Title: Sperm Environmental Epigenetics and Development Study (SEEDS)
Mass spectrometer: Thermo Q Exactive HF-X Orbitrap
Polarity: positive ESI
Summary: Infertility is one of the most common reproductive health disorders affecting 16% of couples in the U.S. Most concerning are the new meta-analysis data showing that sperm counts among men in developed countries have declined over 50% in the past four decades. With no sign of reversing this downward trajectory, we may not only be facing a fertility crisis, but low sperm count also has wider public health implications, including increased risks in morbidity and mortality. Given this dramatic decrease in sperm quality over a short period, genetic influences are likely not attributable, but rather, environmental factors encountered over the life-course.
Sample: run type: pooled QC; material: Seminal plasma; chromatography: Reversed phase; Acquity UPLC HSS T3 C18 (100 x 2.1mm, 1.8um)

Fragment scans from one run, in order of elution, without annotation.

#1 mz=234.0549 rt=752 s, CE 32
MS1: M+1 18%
* 55.935,29
* 72.938,34
* 84.960,35
* 89.940,20
* 90.948,29
* 102.948,18
* 128.964,16
* 132.960,25
* 142.980,19
* 145.050,92
* 145.966,17
* 156.042,23
* 173.048,20
* 174.053,55
* 192.059,18
* 202.048,100
* 206.014,16
* 220.032,26

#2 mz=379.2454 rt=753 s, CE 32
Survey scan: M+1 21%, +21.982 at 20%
* 80.948,42
* 171.391,33
* 361.234,100

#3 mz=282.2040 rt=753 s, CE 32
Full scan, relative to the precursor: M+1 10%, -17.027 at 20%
* 84.960,6
* 250.178,100
* 250.239,4
* 253.882,6
* 282.207,89

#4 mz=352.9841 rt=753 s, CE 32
* 274.976,100

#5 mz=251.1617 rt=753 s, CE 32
* 84.960,5
* 98.984,91
* 161.010,11
* 173.012,12
* 174.991,10
* 188.970,9
* 206.981,13
* 218.977,4
* 219.019,5
* 236.993,7
* 251.165,100

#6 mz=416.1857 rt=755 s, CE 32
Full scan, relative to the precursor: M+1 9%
* 55.935,23
* 72.937,25
* 90.948,10
* 129.972,10
* 227.036,18
* 244.041,69
* 245.044,50
* 258.060,13
* 262.050,48
* 328.139,8
* 340.134,9
* 366.153,35
* 384.164,100
* 402.171,33

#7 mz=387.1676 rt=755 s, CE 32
* 131.000,10
* 150.804,9
* 170.994,14
* 174.993,16
* 189.007,16
* 259.049,8
* 262.024,8
* 275.039,8
* 277.057,12
* 285.146,15
* 297.238,9
* 355.188,100
* 359.131,9
* 369.209,34
* 385.151,27

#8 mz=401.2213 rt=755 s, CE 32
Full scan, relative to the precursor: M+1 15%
* 239.095,6
* 241.075,6
* 259.084,4
* 369.195,100
* 383.221,5
* 387.207,22

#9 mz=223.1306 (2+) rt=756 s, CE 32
* 207.032,7
* 225.043,100
* 227.024,9

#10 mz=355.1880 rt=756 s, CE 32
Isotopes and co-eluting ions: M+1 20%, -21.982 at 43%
* 55.029,2
* 84.959,2
* 198.126,3
* 215.246,2
* 252.087,2
* 337.170,2
* 355.183,100

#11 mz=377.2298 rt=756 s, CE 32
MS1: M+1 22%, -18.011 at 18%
* 130.908,1
* 142.874,1
* 220.967,2
* 296.954,2
* 349.407,2
* 359.221,3
* 377.233,100

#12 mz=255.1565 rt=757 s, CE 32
* 80.948,11
* 84.960,73
* 98.984,11
* 139.073,14
* 164.990,17
* 195.000,16
* 196.920,14
* 208.978,23
* 209.119,13
* 213.011,29
* 222.996,33
* 223.167,17
* 226.989,17
* 227.027,11
* 240.939,16
* 241.003,19
* 241.043,16
* 255.153,100

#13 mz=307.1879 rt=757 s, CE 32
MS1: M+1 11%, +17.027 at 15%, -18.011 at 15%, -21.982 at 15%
* 71.085,15
* 80.948,24
* 84.959,40
* 97.026,15
* 202.874,25
* 203.106,22
* 216.873,18
* 220.879,34
* 222.882,27
* 245.113,24
* 251.089,21
* 261.116,59
* 278.847,23
* 279.126,100
* 292.919,21

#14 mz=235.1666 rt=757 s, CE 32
* 57.070,59
* 84.960,54
* 100.991,18
* 106.965,20
* 140.896,33
* 145.019,21
* 163.030,31
* 179.075,28
* 179.106,100
* 188.973,16
* 189.045,42
* 206.929,34
* 207.056,60
* 217.122,19
* 221.031,23

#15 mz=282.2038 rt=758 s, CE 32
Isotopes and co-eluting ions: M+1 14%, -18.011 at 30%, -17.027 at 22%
* 84.960,5
* 250.178,100
* 253.884,7

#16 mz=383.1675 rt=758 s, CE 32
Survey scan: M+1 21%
* 80.947,75
* 121.062,80
* 123.042,100
* 137.057,93
* 235.224,53
* 351.137,55

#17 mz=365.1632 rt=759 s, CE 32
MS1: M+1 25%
* 202.873,12
* 218.866,22
* 221.014,14
* 239.023,21
* 247.063,12
* 257.087,9
* 265.075,9
* 275.096,14
* 277.081,7
* 293.107,11
* 295.084,42
* 303.128,15
* 313.094,25
* 318.920,7
* 321.136,43
* 336.933,34
* 339.148,11
* 351.148,100

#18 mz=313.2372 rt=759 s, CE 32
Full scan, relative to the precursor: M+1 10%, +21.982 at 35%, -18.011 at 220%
* 57.070,14
* 81.070,15
* 85.101,64
* 91.054,25
* 93.070,11
* 95.085,24
* 113.096,100
* 121.101,18
* 139.112,18
* 141.128,12
* 147.117,11
* 155.107,18
* 165.128,24
* 167.108,11
* 183.138,23
* 277.216,41
* 295.227,82
* 299.061,56

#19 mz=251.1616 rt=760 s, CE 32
* 80.947,6
* 84.960,6
* 98.984,100
* 99.080,5
* 143.004,4
* 161.011,19
* 173.011,27
* 174.992,8
* 188.971,12
* 191.022,5
* 206.980,23
* 218.980,9
* 219.017,9
* 219.059,8
* 223.077,4
* 236.993,11

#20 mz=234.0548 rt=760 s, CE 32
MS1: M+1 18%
* 55.935,18
* 71.929,17
* 72.937,36
* 84.960,38
* 90.948,38
* 100.084,15
* 100.992,18
* 132.958,17
* 142.980,29
* 145.027,19
* 145.049,100
* 147.985,15
* 156.040,24
* 158.973,19
* 173.048,30
* 174.051,71
* 202.049,97
* 220.029,36

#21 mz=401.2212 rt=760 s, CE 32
* 221.085,4
* 239.096,13
* 257.105,9
* 369.195,100
* 387.206,38

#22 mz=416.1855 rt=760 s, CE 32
* 55.935,42
* 71.929,25
* 72.937,36
* 90.948,23
* 230.026,20
* 232.135,24
* 233.141,35
* 244.040,48
* 246.148,28
* 262.049,38
* 266.062,59
* 284.071,100
* 289.204,27
* 302.079,46
* 313.073,90
* 370.195,34
* 384.167,93
* 402.168,25

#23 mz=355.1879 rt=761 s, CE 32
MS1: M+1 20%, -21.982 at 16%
* 337.178,2
* 355.183,100

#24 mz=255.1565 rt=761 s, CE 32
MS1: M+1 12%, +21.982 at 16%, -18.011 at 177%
* 80.948,9
* 84.960,61
* 139.073,16
* 164.990,14
* 195.001,16
* 196.919,13
* 196.959,11
* 203.941,9
* 208.978,21
* 213.011,31
* 222.995,30
* 225.044,8
* 226.989,13
* 227.027,11
* 240.939,15
* 241.005,20
* 241.048,9
* 255.158,100

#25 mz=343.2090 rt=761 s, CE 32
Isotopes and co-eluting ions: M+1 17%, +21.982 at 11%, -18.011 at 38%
* 84.960,2
* 297.876,1
* 311.115,3
* 315.880,1
* 325.217,2
* 329.126,1
* 343.209,100

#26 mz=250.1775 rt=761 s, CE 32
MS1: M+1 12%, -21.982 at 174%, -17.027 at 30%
* 58.049,11
* 80.948,21
* 84.960,15
* 98.984,100
* 161.014,19
* 163.976,12
* 173.011,21
* 188.971,16
* 206.982,28
* 218.033,14
* 221.905,17
* 232.077,33
* 235.958,13
* 236.989,14

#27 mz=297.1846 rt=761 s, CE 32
* 72.937,12
* 73.047,13
* 84.960,20
* 107.049,16
* 225.039,11
* 250.902,11
* 253.867,49
* 265.019,30
* 265.197,11
* 266.999,26
* 268.819,17
* 279.169,14
* 279.232,14
* 281.053,61
* 283.029,100
* 283.915,13
* 284.029,11
* 285.047,19

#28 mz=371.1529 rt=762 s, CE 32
* 51.052,50
* 80.947,63
* 203.869,45
* 220.884,68
* 304.942,73
* 310.932,61
* 311.384,52
* 322.955,100
* 342.403,69

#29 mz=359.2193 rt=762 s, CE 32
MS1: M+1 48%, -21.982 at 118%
* 158.966,3
* 313.204,4
* 341.203,4
* 351.798,4
* 359.223,100

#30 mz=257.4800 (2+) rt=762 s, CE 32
* 80.948,17
* 82.945,11
* 84.959,44
* 145.966,22
* 183.939,12
* 196.922,12
* 197.012,14
* 200.014,18
* 200.923,11
* 201.945,12
* 210.945,19
* 211.965,12
* 216.915,12
* 224.917,19
* 227.454,28
* 242.929,100
* 243.937,24
* 260.940,11

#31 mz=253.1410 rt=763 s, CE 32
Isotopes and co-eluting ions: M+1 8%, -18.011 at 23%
* 84.960,11
* 95.084,2
* 98.984,24
* 99.079,2
* 102.969,2
* 111.042,12
* 163.006,3
* 165.089,9
* 175.006,5
* 197.118,3
* 206.927,2
* 225.083,2
* 238.943,7
* 253.140,100

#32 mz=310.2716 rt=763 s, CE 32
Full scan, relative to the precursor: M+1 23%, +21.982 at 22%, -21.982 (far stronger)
* 55.054,4
* 72.937,4
* 80.948,4
* 84.960,59
* 102.970,5
* 124.992,6
* 143.001,5
* 149.060,6
* 206.867,3
* 209.885,4
* 218.871,3
* 223.029,6
* 241.040,16
* 279.054,6
* 284.884,3
* 296.913,4
* 297.064,44
* 310.273,100

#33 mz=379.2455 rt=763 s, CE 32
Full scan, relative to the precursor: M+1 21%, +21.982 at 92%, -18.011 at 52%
* 51.851,10
* 80.949,17
* 101.847,13
* 165.676,14
* 218.355,12
* 230.467,13
* 379.248,100

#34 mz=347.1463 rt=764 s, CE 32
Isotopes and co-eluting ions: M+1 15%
* 86.097,9
* 137.061,7
* 206.925,6
* 233.070,6
* 303.156,10
* 347.142,100

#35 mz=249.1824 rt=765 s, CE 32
* 115.961,100

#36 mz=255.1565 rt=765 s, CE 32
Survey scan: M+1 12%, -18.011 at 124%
* 84.960,62
* 139.074,10
* 164.991,9
* 168.927,7
* 190.970,7
* 194.998,13
* 196.922,10
* 196.959,7
* 208.979,19
* 213.011,26
* 222.993,25
* 225.047,7
* 226.990,11
* 227.028,8
* 240.941,14
* 241.005,14
* 241.048,7
* 255.159,100

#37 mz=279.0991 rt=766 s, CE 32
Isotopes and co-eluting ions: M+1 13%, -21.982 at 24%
* 80.947,6
* 84.960,16
* 95.085,4
* 149.024,43
* 170.995,4
* 205.001,5
* 208.881,7
* 214.916,6
* 217.001,8
* 232.924,14
* 233.070,10
* 235.011,13
* 247.009,6
* 250.928,4
* 251.077,4
* 265.024,5
* 265.939,6
* 279.096,100

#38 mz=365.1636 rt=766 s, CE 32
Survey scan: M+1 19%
* 315.125,5
* 333.137,39
* 336.933,6
* 351.148,100

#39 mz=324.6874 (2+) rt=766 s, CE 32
* 60.081,26
* 85.029,100
* 95.086,25
* 105.069,25
* 119.085,25
* 131.086,25
* 145.102,23
* 202.875,45
* 218.869,35
* 220.883,41
* 235.666,45
* 278.943,28
* 290.961,33
* 296.951,52
* 297.032,36
* 307.202,36
* 308.972,41
* 324.687,29

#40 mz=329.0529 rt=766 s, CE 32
* 98.984,100
* 104.983,4
* 174.992,15
* 176.990,8
* 231.017,7
* 252.999,4
* 283.044,5

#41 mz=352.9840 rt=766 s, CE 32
* 80.948,46
* 139.017,47
* 274.980,100
* 283.131,54

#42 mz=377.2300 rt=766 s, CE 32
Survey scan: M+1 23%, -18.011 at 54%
* 53.025,4
* 93.022,4
* 302.793,5
* 349.411,8
* 377.235,100

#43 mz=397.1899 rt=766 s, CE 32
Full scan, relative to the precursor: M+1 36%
* 302.767,4
* 333.137,29
* 339.154,14
* 351.148,100
* 365.161,6
* 369.157,27
* 383.161,8

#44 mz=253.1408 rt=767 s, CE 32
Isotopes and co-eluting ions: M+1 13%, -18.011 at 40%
* 57.071,8
* 80.948,8
* 84.960,45
* 98.984,100
* 109.103,6
* 111.041,8
* 120.156,5
* 144.998,7
* 163.006,11
* 165.057,6
* 165.087,12
* 175.006,13
* 179.009,6
* 197.126,7
* 206.927,9
* 224.985,7
* 238.945,22
* 253.137,83

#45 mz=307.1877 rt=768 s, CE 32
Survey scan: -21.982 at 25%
* 72.937,41
* 80.948,70
* 84.959,89
* 188.880,46
* 202.875,62
* 204.875,59
* 220.882,100
* 221.881,46
* 222.883,67
* 278.849,88
* 285.920,45

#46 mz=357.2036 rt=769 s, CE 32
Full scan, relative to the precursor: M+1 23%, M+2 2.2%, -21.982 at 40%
* 357.204,100
* 357.413,1

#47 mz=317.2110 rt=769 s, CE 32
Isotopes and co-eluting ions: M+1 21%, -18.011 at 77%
* 131.086,12
* 133.065,25
* 145.065,15
* 155.086,16
* 159.082,29
* 169.101,16
* 173.097,15
* 183.118,14
* 185.097,21
* 199.112,13
* 203.145,14
* 215.144,54
* 253.197,11
* 255.173,18
* 257.192,14
* 271.207,18
* 281.190,42
* 299.201,100

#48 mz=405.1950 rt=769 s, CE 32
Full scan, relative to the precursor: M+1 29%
* 56.965,10
* 165.022,17
* 167.037,6
* 183.032,13
* 185.009,10
* 185.046,6
* 197.047,5
* 203.020,6
* 246.056,5
* 273.080,48
* 291.091,72
* 301.144,8
* 303.162,17
* 321.167,10
* 355.159,43
* 373.169,100
* 387.182,61
* 391.179,86

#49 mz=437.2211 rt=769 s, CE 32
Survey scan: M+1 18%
* 303.162,8
* 321.173,4
* 355.159,21
* 373.169,25
* 387.184,29
* 391.177,5
* 405.195,100
* 423.206,32

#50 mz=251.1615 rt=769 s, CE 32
* 80.948,8
* 84.960,10
* 93.069,5
* 98.984,100
* 99.080,6
* 116.985,7
* 139.075,5
* 158.995,7
* 161.011,24
* 173.011,31
* 174.993,9
* 188.969,14
* 205.011,7
* 206.982,30
* 218.980,11
* 219.018,13
* 219.058,7
* 236.990,12

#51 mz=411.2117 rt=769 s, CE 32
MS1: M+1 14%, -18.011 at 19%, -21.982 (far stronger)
* 297.108,4
* 339.194,9
* 357.204,4
* 361.175,19
* 379.186,90
* 411.210,100

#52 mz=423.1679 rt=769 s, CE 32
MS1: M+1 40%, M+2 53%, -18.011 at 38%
* 131.001,18
* 140.986,12
* 165.021,11
* 166.998,11
* 184.004,12
* 185.011,43
* 203.023,20
* 265.072,17
* 291.054,29
* 292.802,11
* 319.122,18
* 373.162,26
* 387.185,21
* 391.135,56
* 405.182,100
* 409.148,13

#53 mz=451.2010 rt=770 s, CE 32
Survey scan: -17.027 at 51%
* 106.025,15
* 221.133,14
* 273.121,13
* 373.165,23
* 387.187,29
* 405.194,100
* 423.205,40

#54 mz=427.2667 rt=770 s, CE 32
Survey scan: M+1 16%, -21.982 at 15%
* 80.948,1
* 324.201,1
* 367.203,1
* 427.267,100

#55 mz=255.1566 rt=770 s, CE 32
* 80.948,10
* 84.960,100
* 98.985,11
* 139.073,20
* 164.989,25
* 186.936,9
* 190.969,13
* 195.001,24
* 196.919,15
* 196.957,15
* 208.978,40
* 213.010,48
* 222.996,49
* 225.045,10
* 226.989,22
* 227.027,15
* 240.940,21
* 241.006,40

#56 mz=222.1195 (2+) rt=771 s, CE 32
* 84.960,13
* 167.089,4
* 176.097,9
* 185.103,12
* 194.107,8
* 207.034,7
* 208.979,4
* 213.009,5
* 225.043,100
* 227.024,9

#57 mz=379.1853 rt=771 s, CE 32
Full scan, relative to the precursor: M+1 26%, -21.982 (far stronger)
* 77.969,1
* 87.922,1
* 167.982,1
* 279.093,3
* 302.819,1
* 339.190,1
* 361.171,2
* 379.183,100

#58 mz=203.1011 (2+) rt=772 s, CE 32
* 70.958,19
* 72.938,24
* 84.960,100
* 108.941,46
* 110.957,92
* 126.955,30
* 129.140,22
* 138.951,54
* 147.081,27
* 156.962,100
* 157.101,18
* 170.952,27
* 171.063,27
* 185.097,54
* 187.089,41
* 189.016,62
* 196.096,30
* 203.105,90

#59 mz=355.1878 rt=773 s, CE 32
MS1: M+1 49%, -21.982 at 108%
* 302.778,6
* 337.171,6
* 341.236,7
* 355.183,100

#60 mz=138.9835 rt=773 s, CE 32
* 69.074,91
* 100.951,89
* 113.956,92
* 125.234,100

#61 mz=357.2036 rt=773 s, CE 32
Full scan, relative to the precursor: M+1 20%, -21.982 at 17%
* 339.192,1
* 357.204,100

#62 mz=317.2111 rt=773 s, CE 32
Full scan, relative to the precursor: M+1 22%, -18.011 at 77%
* 133.065,21
* 143.086,11
* 145.065,20
* 155.086,12
* 159.081,35
* 169.101,18
* 183.118,13
* 185.097,15
* 199.112,11
* 201.129,13
* 203.145,15
* 211.111,14
* 215.144,63
* 217.123,11
* 253.197,11
* 271.208,13
* 281.190,52
* 299.201,100

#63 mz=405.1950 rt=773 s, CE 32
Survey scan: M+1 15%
* 183.033,4
* 247.062,13
* 265.073,18
* 273.078,6
* 291.090,12
* 355.159,22
* 373.169,100
* 391.180,47
* 405.194,7

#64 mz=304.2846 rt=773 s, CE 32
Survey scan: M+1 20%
* 56.050,2
* 57.070,1
* 58.065,4
* 71.086,1
* 74.060,4
* 88.076,5
* 91.054,7
* 118.087,2
* 122.081,4
* 202.874,1
* 212.238,4
* 218.869,2
* 220.884,2
* 256.264,23
* 286.274,1
* 304.287,100

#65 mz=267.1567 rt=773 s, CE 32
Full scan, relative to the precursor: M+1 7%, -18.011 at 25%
* 84.959,7
* 104.947,3
* 106.963,4
* 118.963,3
* 235.164,7
* 267.154,100

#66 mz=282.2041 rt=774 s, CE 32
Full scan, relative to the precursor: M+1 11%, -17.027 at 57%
* 84.960,8
* 170.106,8
* 180.090,5
* 184.085,6
* 184.120,5
* 194.104,7
* 198.100,10
* 208.121,8
* 211.111,8
* 212.115,21
* 225.127,4
* 226.132,8
* 250.178,100
* 253.883,7
* 254.203,7
* 264.185,13

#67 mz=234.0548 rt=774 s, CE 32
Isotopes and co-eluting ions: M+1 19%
* 55.935,29
* 71.929,15
* 72.937,37
* 84.960,41
* 90.948,37
* 102.948,20
* 142.980,18
* 143.989,15
* 145.050,78
* 156.040,21
* 158.975,18
* 173.049,19
* 174.052,74
* 175.074,14
* 192.063,18
* 201.045,18
* 202.048,100
* 220.031,35

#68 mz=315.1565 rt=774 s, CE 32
* 84.960,20
* 85.025,11
* 107.050,13
* 117.071,13
* 142.172,11
* 157.101,19
* 159.081,31
* 206.928,11
* 265.112,24
* 271.230,13
* 283.122,59
* 285.033,12
* 297.186,40
* 301.058,45
* 301.133,100

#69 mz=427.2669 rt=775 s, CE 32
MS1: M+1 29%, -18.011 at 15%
* 167.001,2
* 185.012,2
* 189.005,3
* 203.023,3
* 207.015,2
* 243.051,2
* 305.105,3
* 319.124,5
* 323.119,4
* 371.134,13
* 373.129,12
* 377.125,10
* 389.148,5
* 391.149,6
* 395.143,6
* 409.143,2
* 413.149,2
* 427.271,100

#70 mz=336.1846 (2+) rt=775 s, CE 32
* 67.054,8
* 95.086,4
* 105.070,5
* 109.101,18
* 131.086,4
* 133.101,4
* 159.081,6
* 215.143,17
* 281.190,10
* 299.200,24
* 300.205,8
* 318.214,5
* 336.188,21
* 355.158,65
* 356.161,11
* 373.169,100
* 374.170,16
* 387.182,6

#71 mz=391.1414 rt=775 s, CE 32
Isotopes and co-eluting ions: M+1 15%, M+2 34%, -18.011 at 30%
* 131.000,10
* 140.983,11
* 149.023,33
* 165.022,9
* 167.037,8
* 183.034,8
* 185.011,24
* 193.016,9
* 203.022,19
* 217.058,8
* 237.043,8
* 247.062,20
* 265.079,23
* 301.110,16
* 319.120,41
* 355.159,27
* 359.196,14
* 373.167,100

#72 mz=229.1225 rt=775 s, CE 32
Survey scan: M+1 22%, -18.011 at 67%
* 129.070,8
* 131.086,4
* 141.070,6
* 143.086,34
* 145.065,12
* 154.078,6
* 155.086,18
* 159.081,5
* 167.086,8
* 169.101,100
* 181.101,6
* 183.117,27
* 199.112,7
* 211.111,17
* 229.120,69

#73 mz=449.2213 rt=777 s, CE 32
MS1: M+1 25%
* 191.038,6
* 209.048,10
* 219.032,5
* 237.041,7
* 248.071,5
* 291.089,9
* 329.179,13
* 347.190,7
* 373.181,5
* 381.174,5
* 399.185,43
* 417.195,100
* 435.206,20

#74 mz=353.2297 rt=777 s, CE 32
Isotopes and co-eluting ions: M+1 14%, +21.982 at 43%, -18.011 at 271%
* 80.949,70
* 274.981,100
* 283.132,93
